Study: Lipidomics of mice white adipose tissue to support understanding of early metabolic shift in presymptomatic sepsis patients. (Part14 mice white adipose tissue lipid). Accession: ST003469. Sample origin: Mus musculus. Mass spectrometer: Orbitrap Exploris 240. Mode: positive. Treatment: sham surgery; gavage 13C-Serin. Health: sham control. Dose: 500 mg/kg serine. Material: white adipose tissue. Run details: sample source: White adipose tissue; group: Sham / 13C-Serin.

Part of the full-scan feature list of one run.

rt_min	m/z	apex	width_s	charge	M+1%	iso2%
8.37	483.441	1.6e6	8	1	32	-
8.37	531.439	8.8e5	7	1	36	-
8.37	509.456	6.9e5	9	1	34	-
8.38	526.483	1.0e6	9	1	37	-
8.38	505.423	6.9e5	7	1	34	-
8.41	383.352	1.1e6	9	1	33	-
8.43	778.538	1.9e6	8	1	49	-
8.44	638.270	6.8e5	8	1	52	42
8.45	814.559	4.3e6	9	1	56	15
8.45	838.560	8.7e5	8	1	45	-
8.47	521.457	1.1e6	9	1	38	-
8.48	538.483	1.1e6	9	1	40	-
8.49	463.415	1.8e6	7	1	35	-
8.49	664.551	1.6e6	12	-	-	-
8.49	670.541	1.2e6	7	1	34	-
8.49	562.483	1.0e6	7	1	34	-
8.50	774.543	5.7e6	10	1	54	19
8.50	602.478	3.9e6	9	1	41	10
8.50	361.274	1.1e6	7	1	24	-
8.52	528.463	3.2e6	17	1	36	-
8.52	511.436	1.7e6	9	1	34	-
8.52	648.496	1.7e6	9	1	41	11
8.52	311.258	1.6e6	9	1	22	-
8.52	451.415	7.8e5	17	1	30	-
8.53	822.601	1.2e6	13	1	57	18
8.53	592.469	9.7e5	7	1	42	-
8.54	627.604	1.5e6	9	1	44	11
8.54	534.488	1.2e6	9	1	38	-
8.54	568.494	1.1e6	8	1	40	-
8.54	571.434	7.7e5	8	-	-	-
8.54	680.583	7.7e5	10	1	51	-
8.55	607.433	7.6e5	10	-	-	-
8.56	612.498	5.3e6	9	1	45	-
8.58	617.453	1.0e6	7	1	41	-
8.59	720.582	2.4e6	26	1	21	-
8.59	633.427	1.4e6	7	1	44	-
8.60	724.528	4.4e6	10	1	52	23
8.60	671.522	1.2e6	22	-	-	-
8.60	385.274	1.0e6	9	1	27	-
8.60	643.491	8.9e5	14	1	48	15
8.60	694.598	7.4e5	23	1	48	-
8.62	742.575	3.8e6	14	1	47	-
8.62	619.469	9.5e5	8	1	31	-
8.63	614.513	1.8e6	8	1	38	9
8.63	552.499	7.6e5	18	1	38	-
8.64	722.629	1.0e6	32	-	-	-
8.66	954.153	9.9e5	9	1	90	79
8.67	716.523	4.1e6	10	1	52	16
8.67	533.418	2.8e6	17	1	34	7
8.67	299.222	2.2e6	9	1	21	-
8.67	549.392	1.2e6	15	1	41	-
8.70	556.494	9.8e5	14	1	35	-
8.72	479.446	1.2e6	8	1	33	-
8.72	680.619	7.7e5	10	1	54	-
8.73	482.457	3.0e6	8	1	31	6
8.73	487.412	1.2e6	8	1	40	-
8.73	700.235	7.5e5	14	-	-	-
8.74	465.430	4.4e6	8	1	35	5
8.74	510.488	1.5e6	9	1	39	-
8.74	756.637	1.1e6	8	1	51	18
8.74	524.504	1.1e6	9	1	39	-
8.76	761.590	2.5e6	9	1	60	17
8.76	711.566	6.9e5	10	1	47	-
8.79	764.603	2.2e6	16	-	-	-
8.79	736.576	7.9e5	11	-	-	-
8.80	785.534	7.2e5	14	1	52	-
8.81	696.494	6.9e5	9	-	-	-
8.82	766.538	2.4e6	11	1	54	-
8.82	594.508	9.3e5	11	1	36	-
8.83	607.577	1.5e6	9	1	45	10
8.83	665.555	7.4e5	17	-	-	-
8.84	534.488	2.5e6	9	1	42	-
8.85	552.463	1.2e6	22	-	-	-
8.85	590.479	7.2e5	14	1	38	-
8.86	597.449	9.3e5	9	1	47	-
8.88	592.494	3.7e6	9	1	41	-
8.88	657.450	1.0e6	11	1	57	-
8.88	558.473	7.9e5	8	1	40	-
8.89	704.523	1.1e6	9	-	-	-
8.90	742.538	3.4e6	14	1	51	-
8.90	730.573	7.6e5	13	-	-	-
8.91	652.494	6.3e6	9	1	43	10
8.91	765.606	1.2e6	15	-	-	-
8.91	797.618	1.2e6	12	-	-	-
8.91	673.423	1.1e6	10	1	35	-
8.91	632.525	8.4e5	7	1	42	-
8.92	886.632	2.2e6	9	1	57	-
8.92	778.595	2.0e6	8	1	48	-
8.93	578.478	1.0e6	10	-	-	-
8.94	1448.048	5.1e6	8	1	92	41
8.94	746.509	3.5e6	10	1	50	-
8.94	813.610	1.4e6	9	-	-	-
8.94	1104.170	1.1e6	10	1	96	103
8.95	762.476	1.1e6	10	1	47	18
8.95	832.583	8.5e5	12	-	-	-
8.95	439.415	7.9e5	8	1	31	-
8.95	820.622	7.5e5	12	1	62	-
8.97	602.512	8.6e5	9	1	41	-
8.98	798.599	1.5e6	16	-	-	-
8.98	562.519	1.4e6	8	1	40	-
8.98	706.573	1.4e6	13	1	41	-
8.98	652.550	1.4e6	9	1	41	-
8.98	676.552	1.3e6	9	1	43	-
8.98	580.530	1.3e6	9	1	49	-
9.00	653.471	1.1e6	7	1	39	18
9.00	669.449	9.0e5	9	1	56	19
9.01	463.415	9.8e5	9	1	34	-
9.01	927.250	7.1e5	6	1	84	44
9.02	600.497	1.0e6	8	1	36	-
9.03	704.556	1.8e6	12	1	53	-
9.03	487.412	1.0e6	9	-	-	-
9.04	465.430	4.7e6	10	1	35	-
9.05	856.583	1.7e6	10	1	49	-
9.05	1458.089	1.0e6	7	1	81	35
9.05	799.603	8.5e5	16	1	40	-
9.05	780.591	8.0e5	13	1	55	-
9.06	510.488	3.1e6	7	1	24	-
9.06	522.488	1.4e6	8	1	37	-
9.06	650.532	1.1e6	15	1	53	-
9.06	508.473	7.0e5	13	1	40	-
9.07	588.499	1.9e6	9	1	46	-
9.08	622.504	4.1e6	10	-	-	-
9.08	754.537	2.4e6	9	1	52	-
9.08	643.434	7.3e5	10	1	47	-
9.09	496.473	5.4e6	8	1	33	7
9.09	792.553	2.2e6	9	1	54	19
9.09	734.637	1.8e6	8	1	51	-
9.09	627.459	1.3e6	10	1	31	-
9.09	773.530	1.3e6	9	-	-	-
9.09	678.567	9.2e5	36	-	-	-
9.09	680.619	7.1e5	10	-	-	-
9.10	501.428	3.8e6	8	1	46	7
9.10	768.553	2.3e6	10	1	58	-
9.10	517.401	1.8e6	8	1	38	11
9.10	640.494	1.6e6	15	-	-	-
9.10	716.549	8.5e5	8	-	-	-
9.10	818.524	7.6e5	10	-	-	-
9.12	467.447	1.7e6	18	-	-	-
9.12	1468.133	1.4e6	7	1	88	50
9.12	730.539	7.3e5	11	-	-	-
9.13	592.494	3.9e6	10	-	-	-
9.13	449.435	3.8e6	12	1	37	7
9.13	772.526	2.6e6	9	-	-	-
9.13	762.543	2.1e6	11	1	47	19
9.13	623.508	1.8e6	10	-	-	-
9.13	554.479	1.7e6	22	-	-	-
9.13	597.449	1.2e6	11	-	-	-
9.13	559.434	6.8e5	16	1	52	-
9.14	860.616	1.6e6	10	1	52	-
9.14	782.607	1.1e6	11	-	-	-
9.14	702.567	1.0e6	9	1	50	-
9.15	620.526	1.1e6	9	1	33	-
9.15	512.504	7.1e5	11	-	-	-
9.16	593.497	1.5e6	10	-	-	-
9.17	489.428	1.5e6	11	-	-	-
9.17	648.557	6.8e5	10	-	-	-
9.18	840.575	4.4e6	14	-	-	-
9.18	615.459	2.1e6	12	1	49	-
9.18	631.434	1.2e6	12	1	41	-
9.18	792.591	9.2e5	10	1	52	-
9.18	842.581	7.8e5	12	1	41	-
9.18	783.610	6.9e5	9	-	-	-
9.20	490.426	2.0e6	9	1	31	-
9.20	473.399	9.6e5	8	1	30	-
9.21	841.579	2.4e6	14	-	-	-
9.21	638.537	1.9e6	10	1	41	13
9.21	546.488	9.0e5	7	1	39	-
9.24	837.617	3.7e6	22	1	32	-
9.25	770.605	2.4e6	16	1	47	-
9.25	649.423	1.7e6	8	1	44	-
9.26	704.522	2.6e6	11	1	45	-
9.26	633.449	2.1e6	7	1	41	13
9.26	656.525	8.4e5	8	1	44	-
9.27	652.515	1.4e6	8	1	42	-
9.28	621.506	7.1e5	6	-	-	-
9.29	654.510	2.6e6	8	-	-	-
9.29	804.613	1.6e6	16	1	57	-
9.29	609.428	1.1e6	5	1	37	-
9.29	593.455	9.9e5	4	-	-	-
9.29	669.506	9.2e5	5	1	54	-
9.29	659.465	8.4e5	5	-	-	-
9.30	720.615	1.6e6	6	1	52	-
9.30	692.585	9.7e5	9	1	51	-
9.31	1194.819	2.1e6	8	1	84	-
9.32	664.552	5.7e6	8	1	41	-
9.32	730.574	5.1e6	9	1	47	18
9.32	588.499	4.9e6	7	1	38	-
9.32	862.634	1.5e6	8	1	69	-
9.32	571.471	9.8e5	5	-	-	-
9.33	361.274	1.8e6	6	-	-	-
9.33	581.495	1.5e6	7	-	-	-
9.33	850.555	1.1e6	3	1	72	-
9.33	792.555	9.5e5	5	-	-	-
9.33	1494.148	8.0e5	3	-	-	-
9.34	783.066	2.3e6	4	-	-	-
9.34	1185.352	1.2e6	4	2	136	-
9.36	772.583	4.3e6	12	-	-	-
9.37	1162.355	2.4e6	13	-	-	-
9.37	702.533	1.8e6	10	-	-	-
9.37	728.553	1.1e6	7	-	-	-
